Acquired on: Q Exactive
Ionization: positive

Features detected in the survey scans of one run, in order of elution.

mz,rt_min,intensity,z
361.087,8.54,1.1e5,-
248.089,8.54,9.7e4,-
398.092,8.54,9.3e4,-
85.028,8.54,9.2e4,-
497.059,8.56,5.9e5,-
280.102,8.56,5.8e5,-
162.040,8.56,4.9e5,-
285.046,8.56,4.7e5,-
179.041,8.56,4.6e5,-
391.052,8.56,4.5e5,-
177.043,8.56,4.3e5,-
129.018,8.56,4.2e5,-
140.034,8.56,3.4e5,-
410.109,8.56,3.2e5,-
270.022,8.56,3.1e5,-
314.084,8.56,2.9e5,-
228.090,8.56,2.7e5,-
256.263,8.56,2.7e5,-
660.063,8.56,2.4e5,-
162.076,8.56,2.4e5,-
395.046,8.56,2.3e5,-
264.088,8.56,2.3e5,-
450.047,8.56,2.1e5,-
410.073,8.56,2.1e5,-
658.065,8.56,2.0e5,-
79.228,8.56,1.9e5,-
189.051,8.56,1.9e5,-
121.063,8.56,1.8e5,-
554.055,8.56,1.8e5,-
79.007,8.56,1.7e5,-
613.152,8.56,1.7e5,-
258.044,8.56,1.5e5,-
183.076,8.56,1.5e5,-
161.092,8.56,1.4e5,-
289.040,8.56,1.2e5,-
212.178,8.56,1.1e5,-
128.071,8.56,8.6e4,-
501.053,8.59,5.2e5,-
274.092,8.59,5.2e5,-
311.108,8.59,5.0e5,-
707.074,8.59,4.5e5,-
214.099,8.59,3.8e5,-
113.035,8.59,3.3e5,-
382.134,8.59,3.0e5,-
721.054,8.59,2.9e5,-
503.050,8.59,2.5e5,-
329.118,8.59,2.5e5,-
287.043,8.59,2.4e5,-
495.062,8.59,1.9e5,-
552.060,8.59,1.6e5,-
344.041,8.59,1.5e5,-
292.102,8.59,1.5e5,-
761.586,8.59,1.4e5,-
328.113,8.59,1.4e5,-
163.071,8.59,1.3e5,-
127.080,8.59,1.3e5,-
323.108,8.59,1.2e5,-
307.066,8.59,1.2e5,-
317.181,8.59,1.2e5,-
656.068,8.59,9.5e4,-
207.097,8.59,8.8e4,-
241.154,8.59,8.3e4,-
217.107,8.59,7.5e4,-
124.073,8.61,5.7e5,-
164.091,8.61,4.9e5,-
167.045,8.61,4.9e5,-
332.146,8.61,4.7e5,-
375.198,8.61,4.2e5,-
367.097,8.61,3.9e5,-
157.074,8.61,3.8e5,-
129.102,8.61,2.1e5,-
305.097,8.61,2.1e5,-
389.055,8.61,2.0e5,-
662.060,8.61,1.9e5,-
315.134,8.61,1.9e5,-
420.318,8.61,1.7e5,-
297.124,8.61,1.6e5,-
167.092,8.61,1.5e5,-
172.152,8.61,1.5e5,-
82.052,8.61,1.4e5,-
250.988,8.61,1.4e5,-
285.995,8.61,1.3e5,-
95.060,8.61,1.2e5,-
101.060,8.61,1.2e5,-
189.985,8.61,1.1e5,-
112.087,8.61,9.8e4,-
249.119,8.64,2.4e5,-
276.088,8.64,1.8e5,-
224.128,8.64,1.5e5,-
237.108,8.64,1.4e5,-
316.118,8.64,1.1e5,-
376.174,8.64,1.0e5,-
247.973,8.64,9.8e4,-
306.014,8.64,9.1e4,-
204.063,8.64,9.1e4,-
343.153,8.66,5.4e5,-
122.096,8.66,3.7e5,1
394.134,8.66,2.1e5,-
86.096,8.66,1.9e5,-
144.048,8.66,1.8e5,-
379.097,8.66,1.7e5,-
139.050,8.66,1.6e5,-
346.135,8.66,1.4e5,-
165.143,8.66,1.3e5,-
355.146,8.66,1.3e5,-
144.066,8.66,1.2e5,-
178.059,8.66,9.4e4,-
371.315,8.66,8.1e4,-
332.094,8.69,1.3e5,-
111.019,8.69,7.1e4,-
138.066,8.69,6.6e4,-
258.222,8.71,3.9e5,-
135.096,8.71,2.3e5,-
122.071,8.71,2.1e5,-
166.097,8.71,1.1e5,-
401.136,8.71,1.1e5,-
113.107,8.71,9.9e4,-
367.164,8.71,8.2e4,-
370.197,8.71,7.6e4,-
376.076,8.71,6.7e4,-
241.022,8.71,6.6e4,-
259.107,8.73,5.7e5,-
402.132,8.73,4.0e5,-
258.132,8.73,2.6e5,-
469.197,8.73,1.3e5,-
166.062,8.73,1.3e5,-
74.023,8.73,8.8e4,-
71.072,8.73,8.5e4,-
178.159,8.73,7.9e4,-
75.055,8.73,7.1e4,-
181.008,8.73,6.9e4,-
164.143,8.73,6.7e4,-
421.335,8.73,6.5e4,-
163.075,8.73,5.4e4,-
310.113,8.76,3.6e5,-
86.096,8.76,2.5e5,-
71.073,8.76,2.0e5,-
515.213,8.76,1.7e5,-
247.030,8.76,9.2e4,-
176.092,8.78,2.3e5,-
284.106,8.78,1.9e5,-
316.162,8.78,1.7e5,-
257.672,8.78,7.6e4,-
760.582,8.78,7.5e4,-
321.140,8.78,6.5e4,-
318.077,8.78,5.9e4,-
142.086,8.78,5.5e4,-
336.087,8.81,5.5e5,-
499.216,8.81,3.6e5,-
252.120,8.81,3.1e5,-
294.108,8.81,2.8e5,-
175.072,8.81,2.6e5,1
296.065,8.81,2.1e5,-
366.131,8.81,1.3e5,-
176.139,8.81,9.9e4,-
399.250,8.81,8.3e4,-
258.549,8.81,8.2e4,-
217.082,8.81,7.7e4,-
721.505,8.81,7.3e4,-
176.080,8.81,7.2e4,-
207.124,8.81,6.9e4,-
147.092,8.81,6.2e4,-
424.114,8.81,5.7e4,-
163.133,8.81,5.2e4,-
91.053,8.81,5.0e4,-
440.918,8.81,4.7e4,-
132.026,8.83,2.0e5,-
190.097,8.83,9.7e4,-
361.087,8.83,9.2e4,-
204.064,8.83,6.2e4,-
93.059,8.83,5.5e4,-
110.289,8.83,5.4e4,-
689.115,8.83,5.1e4,-
119.045,8.86,2.4e5,-
362.083,8.86,1.0e5,-
217.129,8.86,8.4e4,-
312.120,8.86,7.1e4,-
157.097,8.86,5.8e4,-
245.113,8.86,5.4e4,-
405.209,8.88,2.7e5,-
285.104,8.88,1.1e5,-
177.160,8.88,6.0e4,-
232.042,8.91,2.9e5,-
177.051,8.91,1.5e5,-
123.040,8.91,1.1e5,-
319.063,8.91,7.1e4,-
223.092,8.91,6.9e4,-
488.234,8.91,6.3e4,-
366.139,8.91,5.6e4,-
160.097,8.91,4.6e4,-
688.112,8.93,1.8e5,-
309.129,8.93,1.3e5,-
278.086,8.93,8.4e4,-
163.071,8.93,7.9e4,-
402.093,8.93,7.4e4,-
184.108,8.93,7.2e4,-
211.019,8.93,6.6e4,-
255.008,8.93,6.4e4,-
334.089,8.93,6.2e4,-
144.077,8.93,5.8e4,-
